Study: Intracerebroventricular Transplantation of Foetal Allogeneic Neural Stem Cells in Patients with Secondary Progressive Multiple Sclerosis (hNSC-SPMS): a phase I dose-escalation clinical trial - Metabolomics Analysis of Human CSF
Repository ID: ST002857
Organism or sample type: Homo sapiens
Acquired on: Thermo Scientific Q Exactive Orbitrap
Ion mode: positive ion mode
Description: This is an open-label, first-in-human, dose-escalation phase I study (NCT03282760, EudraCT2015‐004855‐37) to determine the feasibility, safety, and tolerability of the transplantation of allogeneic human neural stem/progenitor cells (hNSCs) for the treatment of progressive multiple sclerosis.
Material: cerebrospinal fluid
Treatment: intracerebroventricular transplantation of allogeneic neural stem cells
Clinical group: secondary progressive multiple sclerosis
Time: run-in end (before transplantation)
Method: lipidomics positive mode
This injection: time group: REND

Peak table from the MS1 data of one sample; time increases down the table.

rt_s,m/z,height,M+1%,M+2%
234,764.1793,1.6e4,-,-
234,432.2375,1.3e4,-,-
234,413.1922,1.2e4,-,-
234,154.0975,9.6e3,-,-
235,421.2499,2.0e4,-,-
235,579.5349,1.1e4,-,-
235,195.1857,1.0e4,-,-
237,768.4110,1.5e4,-,-
237,396.1754,1.4e4,-,-
237,703.4063,1.2e4,-,-
238,431.2431,1.1e5,-,-
238,448.2696,8.8e4,28,-
238,574.3167,5.3e4,-,-
238,661.3581,2.4e4,-,-
238,547.2251,1.9e4,-,-
238,540.4471,1.3e4,-,-
238,1285.1834,1.1e4,-,-
239,416.2153,2.2e4,-,-
239,202.1802,1.9e4,-,-
239,752.4008,9.9e3,-,-
239,353.2667,8.9e3,-,-
241,394.1798,4.1e4,-,-
241,174.1490,1.5e4,-,-
241,248.0506,1.4e4,-,-
242,378.1997,8.1e4,-,-
242,1286.1864,1.4e4,-,-
242,597.2242,1.1e4,-,-
243,478.2809,5.6e4,-,-
243,414.1856,1.5e4,-,-
243,211.1238,1.1e4,-,-
244,527.3201,7.0e4,-,-
244,359.1858,1.6e4,-,-
246,396.2288,7.7e4,-,-
246,240.2324,1.3e4,-,-
247,341.1750,6.9e4,-,-
248,205.0039,4.6e4,-,-
248,412.1886,4.5e4,-,-
248,227.0834,2.3e4,-,-
251,706.2106,1.2e4,-,-
252,288.2534,1.4e4,-,-
252,245.1859,1.3e4,-,-
252,161.0408,1.3e4,-,-
254,160.0456,3.9e4,-,-
254,265.1435,2.0e4,-,-
254,526.1910,1.6e4,-,-
254,498.2488,1.5e4,-,-
254,300.1676,1.4e4,-,-
255,210.1206,1.9e5,-,-
255,436.2337,1.3e5,-,-
255,201.0721,2.6e4,-,-
255,283.0476,1.3e4,-,-
255,224.0979,1.2e4,-,-
255,590.4266,1.1e4,-,-
256,220.1031,7.1e4,-,-
256,437.1389,6.2e4,-,-
256,413.2325,3.2e4,-,-
257,538.3168,2.4e4,-,-
257,419.2070,1.7e4,-,-
257,239.2250,1.3e4,-,-
259,170.1541,3.6e4,-,-
259,502.2358,3.0e4,-,-
259,479.1858,2.7e4,-,-
259,504.2081,2.5e4,-,-
259,248.0507,1.9e4,-,-
259,527.1861,1.8e4,-,-
259,679.0143,1.7e4,-,-
259,497.1537,1.5e4,-,-
259,424.3636,1.4e4,-,-
259,442.1784,1.4e4,-,-
259,136.0839,1.3e4,-,-
259,485.1133,1.3e4,-,-
259,171.1130,1.3e4,-,-
260,420.2464,9.2e4,-,-
260,525.1891,3.9e4,-,-
260,184.1698,3.8e4,-,-
260,154.1421,3.4e4,-,-
260,203.0933,3.3e4,-,-
260,501.2334,2.7e4,-,-
260,470.1350,2.7e4,-,-
260,383.2219,2.1e4,-,-
260,351.0017,2.1e4,-,-
260,387.1805,1.9e4,-,-
260,136.9402,1.9e4,-,-
260,220.1395,1.8e4,-,-
260,614.4838,1.8e4,-,-
260,303.0525,1.5e4,-,-
260,221.1347,1.5e4,-,-
260,211.1936,1.5e4,-,-
260,131.1626,1.4e4,-,-
261,225.1963,5.4e4,-,-
261,486.2760,4.4e4,-,-
261,720.4103,3.4e4,-,-
261,225.2092,2.5e4,-,-
261,734.3898,2.0e4,-,-
261,575.1056,1.6e4,-,-
261,634.4529,1.5e4,-,-
261,520.1861,1.4e4,-,-
261,764.1786,1.4e4,-,-
263,274.2742,5.6e4,-,-
263,240.1027,1.7e4,-,-
263,794.4471,1.6e4,-,-
263,762.4571,1.5e4,-,-
263,430.2439,1.4e4,-,-
264,251.1280,5.7e4,-,-
264,433.1086,3.1e4,-,-
264,472.1318,2.4e4,-,-
264,460.1282,1.7e4,-,-
264,203.0961,1.4e4,-,-
264,256.0462,1.2e4,-,-
264,260.0808,1.2e4,-,-
265,141.1387,8.9e4,-,-
265,379.1306,2.3e4,-,-
265,259.0968,1.6e4,-,-
265,362.1047,1.3e4,-,-
265,216.0532,1.2e4,-,-
267,467.2625,1.1e5,-,-
267,239.1009,3.1e4,-,-
267,238.1055,2.9e4,-,-
267,158.1541,2.0e4,-,-
267,198.1854,2.0e4,-,-
267,220.1697,1.7e4,-,-
267,219.0541,1.4e4,-,-
267,470.0903,1.4e4,-,-
268,417.1322,3.4e4,-,-
268,454.2362,1.4e4,-,-
268,222.1003,1.3e4,-,-
269,479.3201,1.6e5,-,-
269,156.1578,2.9e4,-,-
269,643.3464,2.8e4,-,-
269,493.2588,2.4e4,-,-
269,401.1961,2.0e4,-,-
269,419.1284,1.6e4,-,-
269,421.2497,1.5e4,-,-
269,288.0661,1.5e4,-,-
269,546.4006,1.5e4,-,-
269,367.3767,1.4e4,-,-
269,222.0651,1.2e4,-,-
271,262.1501,1.7e5,-,-
271,290.0817,7.3e4,-,-
271,438.2759,4.0e4,-,-
271,482.4055,3.1e4,-,-
271,161.0961,2.9e4,-,-
271,420.2650,2.4e4,-,-
271,478.1920,2.2e4,-,-
271,519.2363,1.5e4,-,-
271,241.0982,1.5e4,-,-
271,300.1677,1.4e4,-,-
272,184.1891,6.3e4,-,-
272,252.1675,4.3e4,-,-
272,473.2898,2.2e4,-,-
272,231.0684,1.7e4,-,-
272,359.1858,1.7e4,-,-
272,156.1385,1.6e4,-,-
272,168.0374,1.4e4,-,-
273,167.1544,7.5e4,-,-
273,226.1803,4.1e4,-,-
273,204.0199,3.4e4,-,-
273,264.1477,3.4e4,-,-
273,468.3898,2.2e4,-,-
273,241.1734,1.6e4,-,-
273,575.1054,1.3e4,-,-
274,313.1436,2.6e4,-,-
274,212.0374,2.4e4,-,-
276,490.3166,3.3e4,-,-
276,263.1522,2.5e4,-,-
276,526.1912,1.5e4,-,-
276,279.2321,1.4e4,-,-
276,768.4110,1.3e4,-,-
277,702.3999,2.9e4,-,-
277,438.1418,2.2e4,-,-
277,170.1652,2.1e4,-,-
277,762.4577,1.7e4,-,-
277,219.0739,1.7e4,-,-
277,452.3947,1.4e4,-,-
277,184.1334,1.2e4,-,-
278,169.1701,2.3e5,12,-
278,418.2226,1.6e5,26,-
278,477.1892,6.1e4,-,-
278,430.2591,3.4e4,-,-
278,248.0348,2.8e4,-,-
278,468.2653,2.3e4,-,-
278,512.4161,2.0e4,-,-
278,444.1507,1.4e4,-,-
278,131.1626,1.4e4,-,-
278,154.0976,1.4e4,-,-
280,155.1544,2.7e5,-,-
280,247.0508,1.9e5,-,-
280,462.2938,3.9e4,-,-
280,441.1758,3.9e4,-,-
280,437.2377,3.7e4,-,-
280,526.2819,2.7e4,-,-
280,432.2469,2.1e4,-,-
280,266.1197,1.6e4,-,-
280,721.4141,1.6e4,-,-
281,251.1643,2.4e5,-,-
281,526.3168,1.9e5,-,-
281,435.1423,1.4e5,35,-
281,135.0805,1.1e5,-,-
281,299.1643,6.0e4,-,-
281,642.3427,5.8e4,-,-
281,228.0197,4.3e4,-,-
281,271.0507,4.0e4,-,-
281,493.1666,1.9e4,-,-
281,710.9620,1.7e4,-,-
281,496.4210,1.7e4,-,-
281,590.4265,1.4e4,-,-
282,462.1612,6.0e4,37,-
282,192.1100,5.8e4,-,-
282,451.1197,5.1e4,-,-
282,290.2691,3.5e4,-,-
282,230.2480,3.2e4,-,-
282,438.3792,3.0e4,-,-
282,450.2491,2.4e4,-,-
282,570.4579,2.1e4,-,-
284,130.1592,1.2e5,-,-
284,209.2013,4.6e4,-,-
284,478.1386,3.7e4,-,-
284,678.3639,3.6e4,-,-
284,193.0066,2.6e4,-,-
284,399.1657,1.9e4,-,-
285,459.1867,1.1e5,38,-
285,236.0726,6.1e4,-,-
285,475.1647,5.5e4,-,-
285,255.1034,4.1e4,-,-
285,256.1844,4.0e4,-,-
285,278.1277,3.3e4,-,-
285,213.0566,2.2e4,-,-
285,240.0758,1.8e4,-,-
286,221.1236,2.7e5,12,15
286,181.0287,2.4e5,-,-
286,175.0644,2.0e5,-,-
286,235.1220,1.9e5,-,-
286,237.1376,1.8e5,-,-
286,218.1067,1.8e5,-,-
286,218.0702,1.7e5,-,-
286,140.0020,1.7e5,-,-
286,159.0329,1.7e5,-,-
286,161.0661,1.6e5,-,-
286,301.0447,1.5e5,-,-
286,319.0555,1.5e5,-,-
286,342.0715,1.3e5,-,-
286,177.0800,1.3e5,-,-
286,241.0862,1.3e5,-,-
286,303.0779,1.3e5,-,-
286,326.0939,1.2e5,-,-
286,260.1536,1.2e5,-,-
286,217.1114,1.1e5,-,-
286,237.1011,1.0e5,-,-
286,158.0491,9.8e4,-,-
286,146.1541,9.5e4,-,-
286,216.0911,8.6e4,-,-
286,277.1689,8.4e4,-,-
286,279.1846,7.9e4,-,-
286,279.1120,7.4e4,-,-
286,249.2539,6.7e4,-,-
286,258.1380,6.0e4,-,-
286,260.0810,5.8e4,-,-
286,319.0177,5.7e4,-,-
286,201.0974,5.4e4,-,-
286,247.1141,5.3e4,-,-
286,261.1551,5.3e4,-,-
286,241.1229,5.1e4,-,-
286,239.1261,5.1e4,-,-
286,337.0575,5.0e4,-,-
286,235.2382,5.0e4,-,-
286,321.0801,4.9e4,-,-
286,198.0804,4.9e4,-,-
286,179.0479,4.8e4,-,-
286,201.1085,4.2e4,-,-
286,285.0667,4.0e4,-,-
286,496.3403,3.9e4,-,-
286,195.0542,3.6e4,-,-
286,156.0334,3.2e4,-,-
286,266.1450,2.9e4,-,-
286,222.0650,2.5e4,-,-
286,205.0672,2.1e4,-,-
286,245.1861,1.5e4,-,-
287,178.0502,1.8e5,-,-
287,165.0512,1.6e5,-,-
287,141.9836,1.5e5,-,-
287,185.0826,1.5e5,-,-
287,181.0147,1.4e5,-,-
287,220.0280,1.4e5,-,-
287,158.0119,1.2e5,-,-
287,161.0145,1.2e5,-,-
287,225.1086,1.2e5,-,-
287,241.0362,1.1e5,-,-
287,175.9855,9.0e4,-,-
287,140.9859,8.8e4,-,-
287,155.9956,8.7e4,-,-
287,143.0552,8.5e4,-,-
287,197.0222,8.3e4,-,-
287,160.0169,7.4e4,-,-
287,140.9959,7.3e4,-,-
287,180.0455,7.3e4,-,-
287,157.9748,7.2e4,-,-
287,183.0102,7.1e4,-,-
287,176.9833,6.5e4,-,-
287,160.0067,6.3e4,-,-
287,216.0533,6.3e4,-,-
287,237.0641,5.1e4,-,-
287,158.9726,5.1e4,-,-
287,183.0482,4.9e4,-,-
287,182.0224,4.8e4,-,-
287,238.0613,4.8e4,-,-
287,221.1600,4.7e4,-,-
287,142.0350,4.6e4,-,-
287,179.0766,4.3e4,-,-
287,261.1811,4.1e4,-,-
287,222.0052,3.8e4,-,-
287,177.9809,3.3e4,-,-
287,284.3314,2.6e4,-,-
287,368.4254,1.9e4,-,-
289,247.1668,1.1e5,13,-
289,262.9819,7.9e4,-,-
289,175.0014,5.6e4,-,-
289,204.9940,5.1e4,-,-
289,146.1653,4.3e4,-,-
289,262.8885,3.8e4,-,-
289,216.0280,3.4e4,-,-
289,281.9521,2.7e4,-,-
289,260.0568,1.9e4,-,-
290,280.9545,5.0e4,-,-
290,140.1047,3.6e4,-,-
290,379.1307,1.3e4,-,-
291,164.9207,5.7e4,-,-
291,362.9576,3.2e4,-,-
291,302.9743,1.5e4,-,-
291,204.9133,1.5e4,-,-
293,285.0097,1.3e4,-,-
294,278.1795,1.4e4,-,-
